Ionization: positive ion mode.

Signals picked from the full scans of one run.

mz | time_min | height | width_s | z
747.366 | 12.95 | 4.3e1 | 9 | -
629.428 | 12.95 | 4.0e1 | 7 | -
825.500 | 12.96 | 7.8e1 | 5 | 1
430.204 | 12.96 | 5.4e1 | 3 | -
503.344 | 12.96 | 3.9e1 | 13 | -
846.448 | 12.96 | 3.4e1 | 5 | -
117.960 | 12.96 | 8.9e1 | 9 | -
727.436 | 12.96 | 4.0e1 | 13 | -
223.986 | 12.96 | 3.6e1 | 6 | -
759.470 | 12.97 | 5.6e1 | 4 | -
705.275 | 12.97 | 4.4e1 | 7 | -
661.421 | 12.97 | 4.1e1 | 3 | -
741.467 | 12.98 | 4.3e1 | 6 | -
807.502 | 12.98 | 3.5e1 | 6 | 1
811.340 | 12.98 | 3.5e1 | 4 | -
430.704 | 12.98 | 3.5e1 | 10 | -
655.302 | 12.99 | 1.0e2 | 4 | -
615.419 | 12.99 | 9.7e1 | 14 | -
640.296 | 12.99 | 7.9e1 | 5 | -
646.443 | 13.00 | 6.0e1 | 4 | -
705.282 | 13.00 | 4.3e1 | 5 | -
384.166 | 13.00 | 4.1e1 | 5 | -
834.469 | 13.00 | 3.8e1 | 8 | -
595.398 | 13.01 | 1.1e2 | 10 | 1
726.443 | 13.01 | 4.8e1 | 2 | -
381.159 | 13.01 | 4.5e1 | 3 | -
815.458 | 13.01 | 4.4e1 | 14 | -
499.337 | 13.01 | 3.6e1 | 10 | -
140.996 | 13.01 | 7.0e1 | 3 | -
515.330 | 13.01 | 5.7e1 | 2 | -
643.443 | 13.01 | 3.8e1 | 17 | -
517.352 | 13.01 | 3.5e1 | 9 | -
661.392 | 13.02 | 3.6e1 | 4 | -
627.431 | 13.03 | 1.1e2 | 3 | -
637.264 | 13.03 | 4.5e1 | 4 | -
758.458 | 13.03 | 3.7e1 | 9 | -
141.984 | 13.03 | 3.6e1 | 16 | -
245.883 | 13.05 | 4.2e1 | 4 | -
757.450 | 13.06 | 6.5e1 | 3 | -
759.459 | 13.06 | 6.2e1 | 10 | -
223.990 | 13.06 | 3.9e1 | 11 | -
687.291 | 13.06 | 3.4e1 | 4 | -
833.467 | 13.06 | 5.7e1 | 7 | -
527.242 | 13.06 | 3.9e1 | 13 | -
640.285 | 13.07 | 8.0e1 | 14 | -
597.410 | 13.09 | 9.0e1 | 49 | 1
617.426 | 13.09 | 3.4e1 | 8 | -
707.304 | 13.10 | 4.9e1 | 4 | -
831.479 | 13.12 | 5.3e1 | 9 | -
690.295 | 13.12 | 5.0e1 | 17 | -
803.491 | 13.12 | 4.7e1 | 8 | -
425.201 | 13.12 | 4.6e1 | 8 | -
487.345 | 13.12 | 3.5e1 | 5 | -
775.458 | 13.12 | 5.7e1 | 6 | -
431.191 | 13.12 | 4.9e1 | 4 | -
424.205 | 13.12 | 4.3e1 | 14 | -
142.991 | 13.12 | 3.8e1 | 15 | -
705.275 | 13.13 | 4.8e1 | 3 | -
758.467 | 13.13 | 4.0e1 | 17 | -
547.364 | 13.14 | 1.1e2 | 20 | -
515.338 | 13.14 | 9.1e1 | 6 | -
630.435 | 13.14 | 5.4e1 | 6 | -
628.444 | 13.14 | 3.9e1 | 8 | -
842.529 | 13.15 | 1.3e2 | 20 | -
789.484 | 13.15 | 7.8e1 | 19 | 1
530.370 | 13.15 | 3.8e1 | 14 | -
847.486 | 13.16 | 1.5e2 | 20 | 1
430.204 | 13.16 | 4.7e1 | 13 | 2
856.536 | 13.16 | 3.9e1 | 6 | -
245.880 | 13.17 | 4.9e1 | 26 | -
533.352 | 13.17 | 4.0e1 | 8 | -
598.424 | 13.17 | 3.6e1 | 5 | -
543.256 | 13.17 | 1.0e2 | 12 | 2
623.428 | 13.17 | 6.3e1 | 3 | -
863.457 | 13.17 | 5.8e1 | 14 | -
383.160 | 13.17 | 5.7e1 | 4 | -
381.152 | 13.17 | 5.6e1 | 6 | -
655.451 | 13.18 | 6.7e1 | 4 | -
431.201 | 13.18 | 4.9e1 | 6 | -
335.153 | 13.18 | 3.5e1 | 4 | -
140.989 | 13.19 | 1.1e2 | 12 | -
243.884 | 13.20 | 1.1e2 | 25 | -
441.213 | 13.20 | 7.4e1 | 3 | -
641.442 | 13.21 | 1.6e2 | 24 | -
544.261 | 13.21 | 8.5e1 | 14 | -
673.462 | 13.21 | 7.3e1 | 21 | -
655.455 | 13.21 | 6.7e1 | 4 | -
775.471 | 13.21 | 4.9e1 | 7 | -
723.289 | 13.22 | 3.7e1 | 9 | -
881.441 | 13.22 | 3.6e1 | 5 | -
623.283 | 13.23 | 5.5e1 | 12 | -
707.288 | 13.23 | 4.9e1 | 8 | -
654.273 | 13.23 | 3.9e1 | 4 | -
641.291 | 13.24 | 9.1e1 | 17 | -
633.418 | 13.24 | 4.1e1 | 5 | -
875.508 | 13.24 | 3.4e1 | 6 | -
707.296 | 13.25 | 5.8e1 | 8 | -
631.422 | 13.25 | 5.4e1 | 5 | -
674.469 | 13.25 | 4.2e1 | 6 | -
632.408 | 13.25 | 3.7e1 | 14 | -
393.275 | 13.26 | 5.0e1 | 5 | -
381.161 | 13.26 | 5.0e1 | 7 | -
628.453 | 13.26 | 4.3e1 | 6 | -
637.268 | 13.27 | 1.2e2 | 19 | -
687.267 | 13.27 | 5.7e1 | 6 | -
455.219 | 13.27 | 5.3e1 | 19 | 1
863.443 | 13.27 | 4.6e1 | 7 | -
245.883 | 13.27 | 4.5e1 | 3 | -
759.465 | 13.27 | 3.5e1 | 5 | -
621.278 | 13.28 | 1.1e2 | 13 | -
383.154 | 13.28 | 4.7e1 | 5 | -
633.407 | 13.28 | 4.5e1 | 10 | -
753.279 | 13.28 | 3.7e1 | 7 | -
654.264 | 13.28 | 3.5e1 | 4 | -
140.989 | 13.28 | 9.7e1 | 5 | -
515.334 | 13.28 | 6.4e1 | 4 | -
441.216 | 13.29 | 7.6e1 | 12 | -
432.201 | 13.30 | 1.1e2 | 12 | -
392.271 | 13.30 | 6.3e1 | 8 | -
641.443 | 13.31 | 8.2e1 | 15 | -
687.278 | 13.31 | 6.0e1 | 6 | -
848.498 | 13.32 | 6.6e1 | 7 | -
617.421 | 13.32 | 4.0e1 | 4 | -
622.274 | 13.33 | 6.8e1 | 16 | -
691.295 | 13.33 | 6.0e1 | 24 | 1
675.293 | 13.33 | 4.3e1 | 4 | -
775.462 | 13.33 | 3.9e1 | 6 | -
393.271 | 13.33 | 3.8e1 | 3 | -
223.989 | 13.33 | 3.5e1 | 14 | -
655.447 | 13.34 | 6.8e1 | 6 | -
829.466 | 13.34 | 4.7e1 | 4 | -
425.205 | 13.34 | 4.6e1 | 11 | -
731.400 | 13.34 | 3.8e1 | 12 | -
432.701 | 13.34 | 6.0e1 | 10 | -
631.414 | 13.35 | 6.6e1 | 6 | -
618.428 | 13.35 | 3.4e1 | 4 | -
641.296 | 13.36 | 9.2e1 | 4 | -
690.286 | 13.36 | 7.5e1 | 17 | -
622.279 | 13.36 | 5.7e1 | 12 | -
140.996 | 13.37 | 6.0e1 | 5 | -
433.203 | 13.37 | 5.8e1 | 5 | 2
599.413 | 13.38 | 7.3e1 | 7 | -
843.525 | 13.38 | 7.3e1 | 18 | -
617.422 | 13.38 | 7.2e1 | 3 | -
600.417 | 13.38 | 4.8e1 | 7 | -
634.425 | 13.38 | 4.6e1 | 8 | -
721.278 | 13.39 | 4.3e1 | 9 | -
543.254 | 13.39 | 8.7e1 | 7 | -
654.274 | 13.39 | 3.9e1 | 6 | -
544.254 | 13.40 | 5.2e1 | 5 | -
383.162 | 13.40 | 5.1e1 | 13 | -
659.292 | 13.42 | 8.2e1 | 10 | -
654.265 | 13.42 | 4.3e1 | 8 | -
875.488 | 13.42 | 3.6e1 | 6 | -
712.300 | 13.42 | 3.5e1 | 12 | -
731.402 | 13.42 | 3.5e1 | 4 | -
140.991 | 13.43 | 9.1e1 | 8 | -
660.443 | 13.43 | 7.1e1 | 3 | 1
753.285 | 13.43 | 4.3e1 | 6 | -
245.879 | 13.43 | 4.1e1 | 7 | -
623.426 | 13.43 | 4.1e1 | 7 | -
875.504 | 13.43 | 4.1e1 | 6 | -
705.273 | 13.44 | 9.9e1 | 8 | -
939.588 | 13.44 | 6.4e1 | 3 | -
721.285 | 13.44 | 4.4e1 | 5 | -
391.280 | 13.44 | 3.4e1 | 3 | -
629.438 | 13.45 | 1.2e2 | 39 | 1
705.282 | 13.45 | 9.7e1 | 38 | 1
885.573 | 13.45 | 6.7e1 | 5 | 1
871.551 | 13.45 | 5.2e1 | 4 | -
671.275 | 13.45 | 1.3e2 | 35 | -
895.443 | 13.45 | 1.1e2 | 7 | 1
596.406 | 13.45 | 1.1e2 | 17 | -
864.508 | 13.45 | 5.3e1 | 4 | -
997.364 | 13.45 | 4.0e1 | 6 | -
383.155 | 13.45 | 3.5e1 | 3 | -
243.886 | 13.46 | 9.3e1 | 6 | -
647.444 | 13.46 | 5.5e1 | 4 | -
890.461 | 13.46 | 5.5e1 | 5 | 2
933.422 | 13.46 | 4.8e1 | 4 | -
598.414 | 13.46 | 4.1e1 | 3 | -
901.558 | 13.46 | 4.0e1 | 4 | -
934.438 | 13.46 | 3.8e1 | 3 | -
874.442 | 13.46 | 3.7e1 | 9 | -
677.452 | 13.46 | 3.5e1 | 5 | -
450.211 | 13.47 | 8.5e1 | 17 | 2
660.454 | 13.47 | 8.2e1 | 15 | -
835.449 | 13.47 | 4.1e1 | 4 | -
133.975 | 13.47 | 3.6e1 | 27 | -
621.269 | 13.48 | 8.9e1 | 3 | -
674.291 | 13.48 | 8.5e1 | 28 | -
867.471 | 13.48 | 7.5e1 | 6 | 2
433.203 | 13.48 | 6.8e1 | 9 | -
803.482 | 13.48 | 3.9e1 | 7 | -
654.275 | 13.48 | 3.7e1 | 7 | -
637.263 | 13.49 | 1.1e2 | 6 | -
597.409 | 13.49 | 8.5e1 | 20 | -
675.276 | 13.49 | 4.8e1 | 7 | -
931.419 | 13.49 | 4.6e1 | 12 | 1
392.272 | 13.49 | 4.4e1 | 9 | -
